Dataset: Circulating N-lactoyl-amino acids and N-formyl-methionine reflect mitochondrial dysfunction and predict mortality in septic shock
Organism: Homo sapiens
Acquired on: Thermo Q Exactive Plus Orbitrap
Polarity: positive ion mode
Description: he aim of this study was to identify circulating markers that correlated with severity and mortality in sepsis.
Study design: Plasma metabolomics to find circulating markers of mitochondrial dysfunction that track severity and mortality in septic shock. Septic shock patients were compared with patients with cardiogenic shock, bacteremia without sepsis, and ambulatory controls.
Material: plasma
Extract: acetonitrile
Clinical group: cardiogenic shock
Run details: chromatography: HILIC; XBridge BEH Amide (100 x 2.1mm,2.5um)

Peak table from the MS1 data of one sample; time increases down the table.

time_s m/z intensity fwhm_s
303 157.097 2.5e5 12
303 131.081 2.1e5 7
303 189.087 2.1e5 6
303 395.156 2.0e5 14
303 136.037 1.9e5 6
303 359.135 1.7e5 8
303 98.060 1.7e5 13
303 231.134 1.7e5 3
303 160.108 1.7e5 5
303 591.312 1.6e5 8
303 225.067 1.3e5 6
303 254.111 1.2e5 9
303 142.086 1.2e5 21
303 221.042 1.1e5 6
303 293.113 1.0e5 5
303 236.103 1.0e5 7
303 501.198 9.9e4 9
303 206.060 8.7e4 12
305 389.135 1.0e6 9
305 158.067 9.8e5 8
305 391.101 8.2e5 16
305 145.097 5.7e5 8
305 221.063 5.4e5 9
305 225.046 4.3e5 15
305 211.077 4.2e5 14
305 377.141 3.5e5 5
305 390.105 2.3e5 15
305 413.123 2.2e5 5
305 541.082 1.8e5 5
305 396.126 1.8e5 15
305 108.048 1.6e5 7
305 372.186 1.5e5 7
305 645.347 1.4e5 10
305 176.128 1.1e5 6
305 386.124 1.0e5 9
305 254.066 1.0e5 9
305 71.062 9.0e4 6
305 418.131 8.1e4 5
305 100.039 7.4e4 39
306 174.124 6.1e5 8
306 177.087 4.3e5 7
306 242.113 2.4e5 6
306 520.259 2.2e5 6
306 119.049 2.1e5 13
306 230.113 1.8e5 7
306 339.038 1.8e5 14
306 187.071 1.8e5 6
306 136.043 1.2e5 6
306 149.026 1.1e5 5
306 221.024 8.6e4 19
306 221.092 7.3e4 12
306 103.054 5.6e4 14
307 509.162 7.9e5 6
307 118.122 6.9e5 17
307 174.087 6.7e5 17
307 648.335 6.1e5 6
307 203.060 4.3e5 14
307 123.044 4.0e5 14
307 567.277 3.6e5 6
307 504.207 3.5e5 6
307 147.076 3.5e5 18
307 261.088 3.0e5 8
307 333.176 2.5e5 5
307 273.058 2.3e5 5
307 139.050 2.2e5 6
307 209.062 2.1e5 8
307 227.083 2.1e5 16
307 243.095 2.1e5 6
307 102.055 1.9e5 20
307 160.060 1.6e5 10
307 196.082 1.5e5 7
307 178.071 1.4e5 8
307 241.079 1.4e5 5
307 643.378 1.3e5 6
307 113.071 1.2e5 10
307 115.049 1.2e5 9
307 760.583 1.1e5 14
307 303.191 1.1e5 6
307 103.050 1.1e5 16
307 203.148 1.0e5 10
307 501.277 9.8e4 7
307 98.071 9.3e4 19
307 146.060 8.2e4 15
307 187.079 7.8e4 12
308 80.948 7.7e5 10
308 161.128 6.0e5 16
308 114.055 4.7e5 16
308 626.353 3.8e5 5
308 241.129 3.7e5 7
308 159.076 3.7e5 6
308 415.240 2.8e5 5
308 186.076 2.6e5 7
308 91.054 2.4e5 16
308 236.095 2.3e5 7
308 82.945 2.2e5 12
308 126.055 2.1e5 10
308 457.251 2.0e5 5
308 331.128 1.9e5 7
308 437.254 1.7e5 5
308 125.071 1.7e5 38
